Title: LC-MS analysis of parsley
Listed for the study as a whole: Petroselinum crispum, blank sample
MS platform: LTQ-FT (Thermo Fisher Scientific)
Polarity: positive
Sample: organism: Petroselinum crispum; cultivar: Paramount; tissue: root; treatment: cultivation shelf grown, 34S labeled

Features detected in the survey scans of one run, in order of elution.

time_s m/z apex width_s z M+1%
746 638.2140 7.9e4 21 1 19
746 1156.3975 6.0e4 15 1 41
746 669.2447 2.8e4 15 1 33
746 814.2826 2.5e4 15 1 39
746 697.2402 2.3e4 13 1 29
746 603.1535 1.9e4 23 - -
748 684.2560 4.5e4 17 1 26
748 685.2154 3.9e4 11 1 24
748 667.2058 2.6e4 11 1 22
748 608.2402 2.2e4 19 - -
748 1107.3237 2.1e4 19 1 38
748 679.2295 2.0e4 13 1 28
748 945.2704 1.9e4 19 1 28
748 594.2243 1.8e4 19 1 31
748 784.2210 1.8e4 15 2 56
748 416.1765 1.7e4 15 - -
750 578.2295 8.1e4 15 1 16
750 705.1852 7.6e4 15 1 21
750 360.1502 7.0e4 15 - -
750 543.1176 5.3e4 21 1 18
750 723.1959 4.3e4 11 1 20
750 275.1240 4.2e4 13 - -
750 864.3201 3.6e4 15 1 33
750 702.2667 3.0e4 11 - -
750 623.1761 2.5e4 15 2 50
750 783.2175 2.1e4 15 - -
750 550.2348 1.7e4 17 1 24
752 441.1004 1.0e5 19 1 10
752 885.2489 6.5e4 17 1 28
752 624.2349 3.8e4 19 - -
752 522.1895 3.5e4 25 - -
752 527.1589 2.7e4 17 1 17
752 637.2306 2.0e4 19 1 21
752 204.0869 1.7e4 13 - -
754 203.1504 3.5e4 19 1 10
754 249.0373 2.0e4 25 - -
757 681.2307 2.8e4 11 - -
757 651.2217 2.1e4 21 - -
757 650.2500 1.8e4 11 - -
759 383.0948 1.2e5 13 1 12
759 887.2635 8.8e4 13 - -
759 695.2712 2.6e4 11 1 31
759 1043.3773 1.7e4 15 - -
761 1189.4324 7.3e4 11 1 45
761 491.2081 5.4e4 11 1 16
763 351.0687 1.7e4 9 - -
768 783.2164 9.5e4 9 - -
768 724.1995 7.0e4 62 1 15
768 1065.3130 4.1e4 8 1 30
768 476.1613 2.9e4 10 - -
768 738.1515 1.9e4 9 - -
768 488.1983 1.7e4 31 - -
772 780.2886 1.1e5 10 1 18
772 476.1980 3.6e4 10 1 13
772 526.1253 3.3e4 6 - -
772 307.1026 2.7e4 6 - -
772 423.0905 2.3e4 10 - -
772 758.2940 1.9e4 24 - -
774 446.1876 5.5e4 24 1 15
774 688.1789 1.9e4 26 - -
774 828.3003 1.8e4 26 - -
775 398.1663 9.0e4 18 1 13
775 578.2303 7.1e4 24 1 21
775 487.1542 3.5e4 22 1 22
775 432.1721 2.2e4 26 1 16
775 847.2952 2.1e4 26 - -
775 517.7161 1.8e4 30 - -
775 362.1547 1.8e4 26 - -
775 560.2195 1.6e4 18 1 30
777 973.3264 6.2e4 16 1 37
777 361.1347 2.5e4 18 1 11
777 286.0884 2.4e4 16 - -
777 1135.3817 2.3e4 16 1 49
779 408.1506 6.9e4 22 1 15
779 707.2232 3.4e4 26 1 27
779 991.3367 1.8e4 18 1 32
779 613.8285 1.8e4 28 - -
782 685.2408 1.1e5 26 1 17
782 307.1028 4.6e4 12 1 15
782 381.0725 4.6e4 30 1 17
782 829.2838 4.5e4 20 1 25
782 365.1060 4.2e4 20 1 9
782 523.1881 3.2e4 28 1 18
782 264.1082 2.0e4 18 - -
782 271.0816 1.9e4 22 - -
784 325.1079 8.0e4 24 1 16
784 361.1480 2.0e4 26 - -
784 506.2090 1.9e4 28 1 20
788 666.2462 8.1e4 26 1 18
788 849.2297 2.2e4 19 - -
788 1029.2949 1.9e4 21 - -
788 613.8166 1.7e4 19 - -
790 687.1754 1.1e5 14 - -
790 846.3108 2.8e4 35 1 29
790 593.1941 2.3e4 14 1 17
790 503.2094 2.1e4 17 - -
790 1008.3643 1.9e4 35 - -
792 547.2357 6.8e4 10 1 16
792 867.2400 3.7e4 21 1 33
794 1044.3838 4.2e4 60 1 34
798 1047.3039 3.4e4 21 1 35
798 543.1178 3.1e4 21 1 18
798 885.2501 2.7e4 24 - -
800 651.2460 6.2e4 17 1 16
800 864.3207 3.9e4 26 1 29
800 1026.3748 3.1e4 25 - -
800 527.1593 2.6e4 17 1 16
802 183.0865 2.4e4 46 - -
805 607.1723 3.7e4 18 1 20
805 263.0166 3.2e4 9 - -
805 193.0709 2.2e4 16 - -
807 645.1284 1.7e4 16 1 15
809 263.0164 9.6e4 7 - -
809 242.0873 2.1e4 12 - -
812 476.1613 2.1e4 38 1 15
814 783.2165 6.0e4 34 1 20
814 738.1515 3.6e4 31 1 25
814 712.1992 3.3e4 23 2 51
816 541.1415 2.8e4 27 2 39
816 272.0878 2.0e4 9 - -
819 883.2576 2.2e4 27 2 65
821 242.0872 2.6e4 14 1 7
821 384.1502 2.3e4 16 1 15
825 193.0703 3.6e4 11 - -
825 513.1219 2.0e4 33 - -
828 394.0655 5.3e4 9 - -
828 736.1805 3.4e4 11 1 26
828 607.1170 1.7e4 11 - -
830 193.0708 8.9e4 13 - -
830 249.0373 5.4e4 11 - -
830 385.1342 4.4e4 12 - -
830 651.2450 4.1e4 6 1 22
830 864.3184 4.0e4 6 1 27
830 885.2478 3.2e4 6 1 24
830 475.0745 2.6e4 8 - -
830 744.2021 2.4e4 9 - -
830 228.1080 2.1e4 8 - -
830 1026.3726 2.0e4 6 - -
830 492.1927 2.0e4 33 - -
832 624.2350 4.2e4 9 1 18
832 418.1347 3.5e4 8 - -
832 309.1293 1.9e4 15 - -
832 767.2574 1.9e4 7 - -
834 659.1429 1.1e5 11 - -
834 622.2550 1.0e5 7 1 19
834 348.0705 8.3e4 7 - -
834 340.1604 6.2e4 5 - -
834 332.5620 6.0e4 9 2 32
834 662.2136 4.7e4 9 - -
834 305.1708 4.4e4 9 - -
834 645.1641 3.5e4 7 - -
834 683.1428 3.2e4 11 1 17
834 480.1368 2.9e4 13 2 31
834 883.2675 2.8e4 7 1 41
834 354.1395 2.6e4 7 - -
834 368.1552 2.6e4 11 - -
834 340.1240 2.5e4 11 - -
834 613.7980 2.4e4 11 - -
834 478.1933 2.3e4 7 - -
834 603.1771 2.3e4 9 - -
834 475.1662 2.0e4 7 - -
834 526.1138 2.0e4 9 - -
834 277.1032 1.9e4 5 - -
834 627.1770 1.7e4 7 - -
835 546.2028 1.1e5 9 1 23
835 464.1762 1.0e5 9 - -
835 930.2660 1.0e5 7 1 31
835 342.1395 9.2e4 9 1 10
835 456.1711 9.2e4 7 1 20
835 414.1970 8.0e4 7 1 11
835 440.1763 7.8e4 7 - -
835 400.1815 7.1e4 5 - -
835 738.2036 6.0e4 5 1 21
835 762.2656 5.9e4 7 1 32
835 308.0912 5.4e4 9 1 27
835 724.2869 5.4e4 7 1 29
835 814.2558 5.3e4 7 1 29
835 446.1510 4.7e4 11 1 13
835 508.1661 4.5e4 7 - -
835 619.1688 4.0e4 7 2 57
835 615.1553 3.6e4 7 - -
835 954.2683 3.2e4 7 1 42
835 648.1717 3.2e4 7 - -
835 530.1719 3.0e4 7 - -
835 177.0395 3.0e4 7 - -
835 346.1244 2.9e4 7 - -
835 309.5807 2.8e4 9 - -
835 964.8188 2.7e4 13 - -
835 524.6257 2.7e4 7 - -
835 467.0799 2.7e4 11 - -
835 412.1814 2.7e4 7 - -
835 606.1979 2.6e4 11 - -
835 525.1678 2.5e4 7 - -
835 517.7154 2.5e4 13 - -
835 519.2101 2.5e4 13 1 27
835 843.0919 2.5e4 13 - -
835 962.2375 2.3e4 13 - -
835 562.9502 2.3e4 13 - -
835 494.1871 2.2e4 9 - -
835 301.0433 2.2e4 15 - -
